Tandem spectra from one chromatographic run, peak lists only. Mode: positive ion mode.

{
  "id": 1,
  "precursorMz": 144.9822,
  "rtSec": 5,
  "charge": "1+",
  "mz": [105.0726, 104.1209, 103.9520, 62.9681, 62.9306],
  "intensity": [6, 7, 53, 7, 100]
}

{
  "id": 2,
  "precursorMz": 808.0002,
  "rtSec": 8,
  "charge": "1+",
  "mz": [807.9946, 803.5187, 793.8054, 783.9483, 701.7548, 689.1505, 679.9839, 646.2025, 608.7840, 608.7104, 597.8743, 590.9699, 589.1003, 583.8003, 578.9200, 533.1816, 528.2033, 526.3674, 445.3072, 440.7245, 422.7385, 409.8939, 369.9009, 343.7879, 343.0919, 323.0931, 259.3090, 243.1590, 229.2036, 194.8863, 154.1451, 86.0065],
  "intensity": [100, 9, 10, 8, 9, 20, 10, 10, 11, 22, 9, 11, 10, 13, 10, 14, 9, 9, 9, 10, 8, 8, 29, 10, 12, 11, 12, 8, 12, 9, 13, 9]
}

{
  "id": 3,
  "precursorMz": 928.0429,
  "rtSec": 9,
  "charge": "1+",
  "mz": [923.8629, 826.0750, 808.9675, 808.0037, 764.8785, 721.8920, 685.4972, 680.6882, 677.4095, 672.3961, 669.1526, 612.3765, 603.9855, 601.3907, 550.9528, 501.7175, 482.7931, 449.9896, 447.0301, 397.2543, 354.1642, 340.0808, 332.9681, 330.3349, 305.9313, 289.9202, 200.1162, 134.8780, 124.8815, 121.0869, 121.0473, 95.0574, 61.9786],
  "intensity": [6, 5, 10, 100, 5, 5, 6, 5, 6, 5, 5, 15, 5, 6, 6, 8, 7, 5, 5, 7, 5, 9, 5, 5, 5, 7, 6, 5, 7, 6, 14, 11, 7]
}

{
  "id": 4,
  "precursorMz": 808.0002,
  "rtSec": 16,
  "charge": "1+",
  "mz": [808.0096, 801.7072, 775.1276, 746.0889, 733.8721, 717.1605, 685.2215, 683.7386, 681.1827, 661.8472, 657.4058, 653.8325, 603.2657, 583.9229, 537.0869, 510.8038, 508.3855, 483.6769, 481.9611, 480.4357, 440.9641, 426.0110, 421.7711, 391.9753, 379.8222, 359.4156, 336.7879, 298.0553, 268.9052, 164.0963, 131.1286, 106.8524],
  "intensity": [100, 6, 6, 6, 10, 6, 6, 5, 11, 7, 7, 15, 6, 5, 6, 6, 8, 6, 10, 6, 5, 6, 6, 6, 6, 6, 9, 6, 7, 6, 5, 6]
}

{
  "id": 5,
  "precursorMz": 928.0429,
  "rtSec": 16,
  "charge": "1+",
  "mz": [905.5610, 879.3539, 860.0806, 808.2101, 808.0166, 795.0535, 759.7242, 727.9391, 723.7379, 701.2376, 664.2015, 651.6678, 647.9998, 626.6975, 572.1863, 560.1790, 559.6286, 559.0032, 514.8754, 513.2255, 476.2897, 467.4182, 456.6884, 403.7763, 394.0247, 360.7671, 358.2622, 325.7955, 293.9243, 288.3212, 251.1690, 207.9943, 121.0848, 121.0501, 102.1085, 89.9120],
  "intensity": [11, 16, 10, 10, 100, 11, 13, 28, 35, 10, 11, 10, 10, 11, 10, 10, 13, 10, 11, 21, 11, 10, 11, 11, 12, 12, 10, 13, 10, 10, 11, 17, 18, 20, 14, 10]
}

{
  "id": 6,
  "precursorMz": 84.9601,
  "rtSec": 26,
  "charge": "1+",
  "mz": [73.7748, 48.6626, 40.9692],
  "intensity": [71, 100, 77]
}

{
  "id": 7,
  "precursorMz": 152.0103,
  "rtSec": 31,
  "mz": [147.8090, 96.0512, 92.0393, 59.0559, 49.9889, 47.9526, 45.9140, 43.9442],
  "intensity": [30, 60, 100, 85, 68, 68, 37, 37]
}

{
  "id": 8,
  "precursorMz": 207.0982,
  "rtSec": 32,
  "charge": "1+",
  "mz": [207.0989, 170.9500, 126.0327, 120.0674, 116.0447, 103.0697, 103.0412, 100.9749, 69.0425, 68.9234, 66.0099, 61.0695, 61.0282, 56.9516, 44.0429],
  "intensity": [53, 10, 9, 34, 8, 18, 62, 57, 9, 9, 8, 8, 100, 23, 34]
}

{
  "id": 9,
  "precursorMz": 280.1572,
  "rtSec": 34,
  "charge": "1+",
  "mz": [262.1501, 232.0985, 231.2472, 231.1026, 230.0958, 229.0915, 222.0964, 221.0808, 217.2017, 217.0893, 216.2189, 216.0795, 215.1405, 215.0714, 205.1582, 205.0876, 203.1384, 203.0689, 202.0607, 191.0708, 170.0904, 165.0909, 165.0548, 153.0553, 115.0424, 113.9500, 103.0405, 91.0458, 88.0282, 70.0925, 70.0539, 67.9695, 53.0302, 44.0722, 44.0415, 42.0290],
  "intensity": [5, 2, 1, 30, 2, 11, 2, 3, 1, 1, 2, 100, 4, 59, 1, 15, 1, 5, 6, 40, 2, 2, 8, 15, 13, 2, 4, 5, 6, 2, 29, 3, 1, 3, 38, 2]
}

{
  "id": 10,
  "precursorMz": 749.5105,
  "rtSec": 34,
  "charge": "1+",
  "mz": [749.5102, 731.4903, 697.1302, 684.3881, 673.7897, 670.3870, 668.8484, 663.7474, 641.9235, 607.1576, 599.6086, 596.4759, 592.5833, 592.3969, 592.2440, 591.6696, 591.5377, 591.4131, 574.2057, 573.3964, 559.5512, 555.3739, 464.8523, 453.2942, 452.4396, 451.7929, 450.2083, 434.3088, 395.4761, 202.2210, 158.1040, 116.0977, 113.0525, 57.0575, 47.0679],
  "intensity": [100, 3, 1, 1, 1, 1, 1, 3, 1, 2, 1, 1, 1, 6, 2, 2, 5, 63, 1, 9, 1, 1, 1, 2, 1, 1, 1, 2, 2, 1, 12, 8, 1, 3, 2]
}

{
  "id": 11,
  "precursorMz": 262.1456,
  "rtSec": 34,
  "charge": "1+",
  "mz": [231.0930, 231.0627, 229.0825, 216.1536, 216.1138, 216.0786, 215.0721, 212.0739, 205.0824, 203.0723, 203.0182, 201.0213, 191.0710, 190.0715, 186.1216, 179.0759, 168.0582, 167.0999, 167.0616, 165.0599, 152.0514, 149.0833, 127.0020, 121.0874, 121.0480, 115.0402, 111.0637, 111.0316, 91.0709, 91.0429, 84.9408, 82.9985, 70.0527, 67.0380, 44.0718, 44.0424],
  "intensity": [50, 100, 22, 7, 14, 54, 57, 9, 32, 7, 10, 8, 35, 11, 7, 6, 38, 25, 22, 7, 17, 6, 11, 12, 6, 9, 9, 17, 6, 10, 12, 9, 32, 7, 7, 29]
}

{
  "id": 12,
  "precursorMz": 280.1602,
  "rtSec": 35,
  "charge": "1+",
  "mz": [262.1355, 251.1160, 233.0244, 232.9832, 232.7368, 231.1629, 231.1102, 229.0941, 229.0499, 228.0796, 220.9820, 219.1360, 219.1039, 217.2059, 216.2528, 216.0818, 215.2118, 215.0732, 205.0928, 204.0839, 203.1168, 203.0726, 202.0640, 191.1000, 191.0740, 178.0667, 153.1228, 153.0590, 132.8397, 129.0580, 128.0702, 115.0400, 103.0438, 70.0590, 55.9701, 44.0431],
  "intensity": [4, 3, 2, 4, 2, 3, 22, 7, 3, 5, 6, 4, 9, 4, 2, 100, 2, 64, 11, 11, 2, 9, 13, 6, 12, 3, 3, 30, 2, 3, 3, 5, 6, 42, 8, 32]
}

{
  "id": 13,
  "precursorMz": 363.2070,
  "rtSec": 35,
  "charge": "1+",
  "mz": [291.1651, 267.1625, 265.1439, 262.1266, 251.1311, 237.1174, 235.0982, 225.1222, 223.0972, 221.0858, 199.0997, 197.0791, 187.0962, 185.0821, 183.1019, 175.0675, 173.0887, 171.0700, 161.0814, 159.1064, 159.0723, 157.0866, 155.0764, 148.0735, 147.0709, 145.0551, 135.0715, 133.0919, 131.0717, 121.0545, 115.0452, 107.0762, 105.0579, 95.0744, 67.0453, 45.0265],
  "intensity": [26, 67, 29, 11, 13, 8, 15, 10, 24, 11, 18, 29, 18, 27, 13, 11, 59, 100, 22, 25, 18, 11, 8, 9, 83, 9, 32, 22, 8, 72, 15, 39, 9, 14, 11, 11]
}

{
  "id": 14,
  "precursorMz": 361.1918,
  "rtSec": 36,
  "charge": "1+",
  "mz": [307.1494, 289.1491, 279.1730, 274.1256, 266.1555, 265.1516, 263.1316, 251.1318, 249.1130, 239.1255, 237.1151, 225.1207, 223.1025, 222.0919, 213.1152, 211.0975, 209.0866, 205.0958, 199.0961, 197.0855, 185.0778, 173.0849, 171.0701, 161.0890, 159.0689, 157.0931, 147.0703, 145.0912, 135.0723, 133.0542, 121.0533, 107.0789, 105.0575, 95.0748, 93.0621, 81.0622],
  "intensity": [12, 27, 12, 16, 14, 18, 10, 9, 13, 12, 16, 19, 23, 8, 9, 9, 19, 13, 12, 21, 10, 65, 74, 10, 18, 9, 100, 9, 9, 19, 49, 8, 15, 14, 14, 16]
}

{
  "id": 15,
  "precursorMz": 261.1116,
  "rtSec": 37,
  "mz": [233.9972, 232.1828, 232.0245, 230.2869, 230.2429, 230.1977, 230.1443, 230.0670, 205.1075, 202.1555, 202.1081, 202.0374, 201.0959, 201.0272, 197.1643, 195.1037, 194.0882, 193.0810, 185.0110, 180.0768, 167.1407, 167.0676, 166.1691, 151.1866, 151.0670, 137.0812, 125.0300, 125.0049, 119.0545, 118.0588, 114.0653, 105.8708, 95.0866],
  "intensity": [1, 2, 1, 1, 2, 3, 5, 100, 3, 2, 1, 14, 2, 12, 1, 4, 2, 2, 1, 4, 1, 23, 1, 1, 2, 4, 2, 3, 1, 2, 4, 1, 2]
}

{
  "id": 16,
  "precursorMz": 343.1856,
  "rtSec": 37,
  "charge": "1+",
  "mz": [325.1830, 307.1699, 297.1300, 277.3104, 266.1546, 265.1451, 265.1124, 249.1190, 239.0971, 237.1205, 236.1144, 235.0978, 226.1274, 225.0587, 209.0835, 173.0836, 171.0716, 161.0880, 147.0775, 146.1037, 145.0932, 145.0572, 135.0804, 129.0576, 125.0386, 123.1181, 121.0571, 107.0422, 105.0671, 101.0502, 95.0741, 85.0271, 82.1155, 81.0666, 75.0400, 57.0658],
  "intensity": [15, 20, 19, 10, 30, 11, 15, 14, 22, 30, 19, 36, 24, 15, 11, 44, 41, 30, 100, 19, 34, 16, 32, 39, 12, 10, 37, 9, 13, 22, 9, 24, 11, 38, 11, 26]
}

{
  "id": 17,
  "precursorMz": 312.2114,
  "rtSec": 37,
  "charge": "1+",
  "mz": [290.3358, 257.7335, 253.1346, 234.1103, 231.1305, 220.0691, 201.7975, 193.0014, 187.9828, 180.0812, 168.0755, 157.1147, 157.0888, 146.0894, 144.1056, 135.1378, 135.1049, 133.8855, 123.1368, 123.1116, 121.0436, 95.0619, 93.0679, 91.9016, 87.0828, 87.0262, 86.0674, 86.0258, 85.1050, 85.0255, 81.1010, 81.0688, 81.0270, 67.0501, 60.0818, 45.0298],
  "intensity": [2, 3, 7, 2, 6, 2, 2, 3, 2, 3, 4, 3, 12, 4, 3, 2, 6, 2, 8, 24, 2, 2, 13, 3, 2, 2, 2, 9, 3, 100, 2, 7, 3, 9, 8, 6]
}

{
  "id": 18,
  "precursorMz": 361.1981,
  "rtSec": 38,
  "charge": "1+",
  "mz": [343.1822, 307.1681, 289.1521, 277.1525, 274.1285, 266.1577, 265.1533, 251.1424, 249.1111, 241.1526, 237.1208, 231.0640, 226.1366, 225.1170, 223.1105, 221.1279, 221.0856, 215.0820, 213.1265, 199.0675, 193.0923, 175.0680, 173.0929, 171.0740, 168.1398, 161.0896, 159.0687, 155.0866, 147.0761, 145.0979, 135.0759, 131.0831, 121.0595, 93.0623, 55.0496, 43.0501],
  "intensity": [15, 20, 26, 13, 22, 34, 30, 12, 13, 18, 62, 13, 13, 14, 62, 21, 15, 19, 29, 19, 13, 19, 19, 38, 16, 13, 15, 13, 100, 13, 14, 16, 45, 18, 17, 14]
}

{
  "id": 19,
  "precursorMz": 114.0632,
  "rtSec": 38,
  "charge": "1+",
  "mz": [110.8824, 109.0151, 104.1057, 98.0766, 63.9360, 44.0460, 43.0260],
  "intensity": [14, 5, 5, 7, 5, 100, 34]
}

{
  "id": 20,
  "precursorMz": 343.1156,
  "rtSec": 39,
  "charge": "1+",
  "mz": [338.9456, 313.1138, 293.2130, 290.9061, 266.1600, 255.7379, 247.0780, 245.1220, 230.0971, 230.0642, 229.0445, 218.8157, 216.0505, 209.1888, 199.0412, 193.1385, 193.0965, 193.0275, 174.0642, 171.0723, 135.0279],
  "intensity": [18, 22, 22, 18, 71, 21, 18, 19, 21, 19, 100, 20, 30, 18, 25, 19, 20, 30, 20, 22, 51]
}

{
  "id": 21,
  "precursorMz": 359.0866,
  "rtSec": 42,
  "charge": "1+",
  "mz": [315.1063, 307.1107, 285.0772, 280.7391, 263.1339, 253.1177, 247.1482, 245.0021, 242.9956, 233.0153, 232.0119, 231.1645, 229.9784, 223.1093, 191.7897, 189.0836, 175.1081, 161.1314, 153.0161, 148.1059, 147.0729, 145.1010, 135.0745, 125.9541, 121.0591, 112.9537, 96.0802, 95.0884, 91.0592, 81.0676, 61.0453],
  "intensity": [91, 26, 45, 35, 55, 40, 28, 100, 34, 57, 36, 39, 58, 33, 32, 73, 66, 49, 28, 25, 37, 67, 38, 26, 93, 33, 26, 30, 29, 48, 56]
}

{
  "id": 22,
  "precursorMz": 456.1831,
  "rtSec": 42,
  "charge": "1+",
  "mz": [344.1239, 343.4223, 343.3490, 343.2070, 343.1141, 339.7409, 336.2099, 336.1491, 325.0895, 311.2375, 293.7745, 273.0028, 266.1991, 249.2308, 222.0914, 164.9306, 143.0984, 138.0479, 136.0459, 125.0688, 115.0907, 114.8641, 114.0895, 99.9227, 84.0926, 84.0737, 83.9030, 73.0620, 45.0337, 44.0460, 42.0293],
  "intensity": [2, 2, 2, 4, 70, 1, 2, 3, 2, 3, 2, 1, 5, 3, 1, 1, 2, 2, 13, 3, 5, 2, 100, 2, 2, 3, 2, 2, 7, 5, 3]
}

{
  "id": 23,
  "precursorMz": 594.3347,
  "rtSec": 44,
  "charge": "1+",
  "mz": [527.2924, 498.3390, 469.2476, 468.3248, 468.2384, 458.9873, 402.4382, 400.3277, 375.1934, 345.2263, 345.1715, 343.1567, 343.0963, 305.2274, 304.1698, 303.2932, 303.2334, 303.1655, 301.2014, 300.2098, 295.1545, 278.1094, 274.1808, 267.1186, 257.2078, 257.1524, 235.1631, 181.2086, 181.1012, 180.1929, 180.0993, 164.1131, 161.1288, 145.0350, 139.0903, 119.0786],
  "intensity": [5, 4, 4, 5, 15, 5, 7, 16, 15, 6, 14, 12, 7, 4, 41, 4, 6, 69, 5, 4, 5, 8, 5, 13, 5, 24, 5, 4, 50, 4, 100, 5, 14, 11, 5, 12]
}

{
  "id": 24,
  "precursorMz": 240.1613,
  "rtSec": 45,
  "mz": [240.1608, 226.1403, 225.1392, 224.1384, 212.1342, 210.1813, 210.1180, 209.1198, 208.1103, 207.1034, 203.2323, 195.1315, 195.0905, 195.0060, 194.0938, 192.0800, 183.1045, 178.0756, 168.0917, 160.1027, 152.8287, 127.1181, 124.8644, 61.0422, 42.0353],
  "intensity": [100, 4, 16, 16, 1, 1, 14, 10, 5, 5, 1, 1, 4, 2, 7, 2, 3, 2, 1, 2, 3, 2, 1, 1, 3]
}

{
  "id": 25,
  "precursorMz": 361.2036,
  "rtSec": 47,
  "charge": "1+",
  "mz": [356.1547, 325.1747, 307.6706, 289.1627, 277.1690, 277.1424, 266.1573, 263.1724, 261.1191, 255.2027, 254.1549, 251.1406, 249.1585, 249.1256, 241.1489, 239.1398, 237.1248, 235.1180, 221.0835, 199.1259, 187.1035, 173.0981, 171.0763, 157.0663, 147.0791, 145.8453, 144.1328, 144.0941, 135.0873, 132.0610, 128.0631, 123.0834, 121.0707, 119.0821, 117.0698, 95.0819],
  "intensity": [25, 84, 22, 37, 25, 27, 47, 27, 49, 29, 31, 30, 28, 51, 21, 25, 66, 25, 64, 19, 23, 100, 67, 70, 88, 20, 20, 19, 23, 22, 23, 39, 53, 74, 20, 27]
}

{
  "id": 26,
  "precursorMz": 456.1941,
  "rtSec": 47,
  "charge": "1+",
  "mz": [456.1902, 407.7880, 401.4122, 383.1751, 343.2952, 343.2039, 343.1205, 341.3728, 333.2078, 326.9331, 290.3138, 282.2244, 279.2809, 279.2223, 253.1820, 247.1995, 209.1496, 185.1308, 133.1330, 133.0958, 125.1251, 114.1449, 114.0888, 108.0662, 80.0595],
  "intensity": [7, 3, 3, 3, 3, 4, 44, 3, 3, 3, 3, 6, 3, 6, 3, 4, 7, 3, 4, 9, 3, 7, 100, 3, 4]
}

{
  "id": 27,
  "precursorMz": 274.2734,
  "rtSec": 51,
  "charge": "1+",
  "mz": [274.2766, 257.1113, 256.2586, 178.0802, 135.1105, 106.0872, 95.0878, 91.0614, 88.1012, 88.0753, 70.0621, 57.0685, 44.0505, 43.0552],
  "intensity": [54, 14, 100, 20, 25, 27, 24, 24, 19, 36, 32, 11, 80, 18]
}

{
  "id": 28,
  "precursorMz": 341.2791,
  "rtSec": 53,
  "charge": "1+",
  "mz": [288.1152, 285.8872, 280.3179, 224.1866, 218.1090, 216.1934, 213.9507, 199.8708, 199.0302, 198.1830, 181.1575, 163.1343, 151.0854, 121.1036, 113.0496, 112.0923, 111.0747, 100.1105, 97.0969, 85.0988, 85.0644, 85.0321, 83.0841, 73.0508, 69.0774, 69.0312, 62.9050, 55.0772, 55.0530],
  "intensity": [3, 3, 3, 2, 2, 55, 2, 2, 2, 100, 4, 3, 3, 2, 2, 2, 3, 46, 5, 3, 7, 4, 8, 2, 2, 2, 2, 4, 13]
}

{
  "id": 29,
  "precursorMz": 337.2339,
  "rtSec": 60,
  "mz": [337.2355, 324.2313, 319.2341, 253.9776, 222.2045, 207.1001, 207.0599, 183.8987, 159.1038, 159.0421, 133.8305, 125.8331, 123.1183, 119.0721, 119.0419, 68.0490],
  "intensity": [24, 8, 23, 34, 8, 25, 100, 8, 12, 46, 8, 8, 26, 11, 43, 9]
}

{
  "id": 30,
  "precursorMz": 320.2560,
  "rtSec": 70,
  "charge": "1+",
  "mz": [274.2248, 260.1682, 244.9790, 236.1250, 207.1822, 207.1249, 207.0652, 198.0461, 188.0894, 182.1034, 177.8882, 90.0624, 88.8636, 82.0735, 58.0275, 46.0672],
  "intensity": [12, 28, 15, 11, 12, 8, 40, 11, 15, 9, 9, 11, 9, 32, 18, 100]
}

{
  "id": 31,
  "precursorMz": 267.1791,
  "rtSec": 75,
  "mz": [226.9906, 207.1453, 195.1459, 183.0924, 179.9624, 167.0686, 166.1103, 166.0619, 147.9510, 135.0787, 117.0582, 98.9869, 80.9657, 80.0400, 64.8969, 41.9665],
  "intensity": [10, 20, 29, 38, 9, 9, 22, 79, 8, 8, 14, 100, 25, 8, 8, 9]
}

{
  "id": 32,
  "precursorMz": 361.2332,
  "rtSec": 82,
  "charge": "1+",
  "mz": [361.2342, 357.8161, 341.8145, 277.0971, 272.2212, 260.0305, 259.1421, 252.9653, 249.1067, 248.1191, 244.1636, 244.1193, 241.1026, 238.1327, 213.8114, 187.0750, 187.0277, 157.0782, 153.0769, 147.0746, 107.0660, 96.0168, 66.9821],
  "intensity": [100, 4, 7, 4, 4, 4, 5, 4, 5, 5, 5, 18, 6, 4, 5, 5, 5, 7, 5, 5, 6, 8, 4]
}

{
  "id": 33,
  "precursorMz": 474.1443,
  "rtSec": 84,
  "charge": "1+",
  "mz": [445.2700, 442.3407, 433.2795, 433.2154, 433.1168, 417.2600, 417.1265, 417.0853, 400.4584, 377.0497, 361.2505, 361.2046, 309.3461, 303.7638, 299.0280, 269.0878, 260.0019, 258.1719, 234.8429, 208.0190, 191.1389, 180.9145, 175.1471, 175.1095, 171.8121, 154.0816, 146.1064, 134.8494, 104.8957, 73.9946],
  "intensity": [3, 3, 3, 7, 100, 3, 13, 39, 3, 11, 3, 5, 3, 3, 12, 8, 3, 3, 6, 3, 5, 7, 5, 12, 4, 13, 3, 3, 3, 3]
}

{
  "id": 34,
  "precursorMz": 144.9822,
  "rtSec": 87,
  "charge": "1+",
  "mz": [136.0588, 127.9291, 126.1043, 113.1544, 110.0643, 103.9558, 65.9236, 63.0545, 62.9815, 62.9279],
  "intensity": [5, 5, 6, 5, 5, 26, 6, 5, 6, 100]
}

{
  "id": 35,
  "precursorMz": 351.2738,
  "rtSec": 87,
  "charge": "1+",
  "mz": [351.2703, 282.2827, 271.9934, 269.9698, 219.0557, 213.1867, 203.8720, 183.2159, 178.9695, 144.8145, 139.1110, 103.0038, 100.9446, 98.9862, 89.9389, 83.0187, 41.9977],
  "intensity": [91, 18, 8, 9, 19, 9, 7, 8, 8, 9, 9, 9, 7, 7, 9, 100, 8]
}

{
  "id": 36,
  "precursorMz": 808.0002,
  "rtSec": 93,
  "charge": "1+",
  "mz": [808.0024, 802.7394, 785.2026, 769.6691, 761.8624, 746.6223, 659.2925, 631.7814, 621.9605, 611.9324, 597.9438, 596.7786, 545.8264, 543.9887, 510.9725, 510.9331, 473.8978, 469.4690, 457.9128, 451.7420, 443.5023, 436.6937, 407.7214, 402.1960, 348.2430, 342.8294, 342.0641, 325.2561, 234.7499, 182.0338, 168.8280, 140.0071, 134.1628, 96.0200, 75.8767, 58.9881],
  "intensity": [100, 6, 7, 7, 7, 6, 6, 7, 6, 11, 6, 6, 6, 12, 6, 17, 10, 8, 6, 6, 7, 8, 6, 6, 7, 9, 6, 11, 6, 6, 9, 8, 6, 9, 8, 12]
}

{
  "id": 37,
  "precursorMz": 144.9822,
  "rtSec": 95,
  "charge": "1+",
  "mz": [141.1445, 104.1089, 103.9553, 99.1084, 86.0621, 62.9280, 59.0427, 44.0489, 44.0005],
  "intensity": [10, 8, 58, 8, 17, 100, 10, 12, 12]
}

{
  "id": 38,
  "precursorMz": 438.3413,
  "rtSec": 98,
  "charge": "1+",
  "mz": [434.8469, 404.3146, 399.9296, 349.1010, 336.0877, 285.1402, 266.0285, 245.0522, 227.2573, 227.2057, 220.0604, 217.0796, 207.9602, 199.8542, 51.9472],
  "intensity": [10, 26, 9, 12, 15, 21, 9, 9, 24, 100, 10, 11, 14, 10, 9]
}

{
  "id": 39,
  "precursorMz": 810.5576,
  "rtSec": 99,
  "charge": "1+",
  "mz": [810.5526, 793.5078, 729.3970, 648.4243, 584.3704, 577.4750, 532.5293, 471.8624, 431.1663, 387.3867, 387.1700, 387.1321, 369.4493, 341.2365, 307.1742, 294.1521, 291.2369, 251.1592, 248.9799, 245.1876, 222.1314, 221.1339, 219.1279, 211.1566, 199.1676, 186.7846, 177.1094, 143.0122, 133.0848, 125.0612, 89.0540, 88.9353, 87.0754, 87.0454, 71.0870, 45.0369],
  "intensity": [100, 17, 6, 7, 6, 9, 9, 6, 6, 6, 9, 18, 6, 12, 9, 24, 40, 25, 7, 18, 12, 11, 17, 9, 6, 6, 51, 18, 61, 6, 19, 8, 13, 82, 18, 38]
}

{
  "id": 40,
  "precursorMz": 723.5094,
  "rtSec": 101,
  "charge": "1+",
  "mz": [723.5153, 706.4676, 607.4626, 601.9482, 583.7441, 580.3533, 574.4218, 557.2156, 548.4746, 544.9488, 507.1702, 360.2085, 345.2584, 323.1862, 321.1357, 320.7451, 316.1851, 292.2383, 291.2239, 265.1595, 248.2213, 247.1976, 209.1220, 192.1135, 177.1052, 175.0874, 172.9665, 149.0901, 148.0724, 133.0789, 132.0708, 90.0627, 89.0606, 87.0428, 71.0900, 45.0349],
  "intensity": [81, 49, 9, 9, 9, 12, 14, 10, 18, 13, 39, 10, 17, 26, 17, 16, 10, 24, 40, 14, 20, 23, 17, 22, 20, 13, 11, 14, 10, 26, 20, 35, 100, 19, 15, 16]
}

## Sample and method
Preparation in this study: Urine frozen at -80 C; analysed by Q-TOF LC-MS/MS in positive mode; pooled group samples injected at two volumes.
Run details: method: Q-TOF LC-MS/MS positive mode; run type: pooled QC
Study: Metabolomics Workbench ST000329 - GNPS - Minimal change disease and focal segmental sclerosis in urine
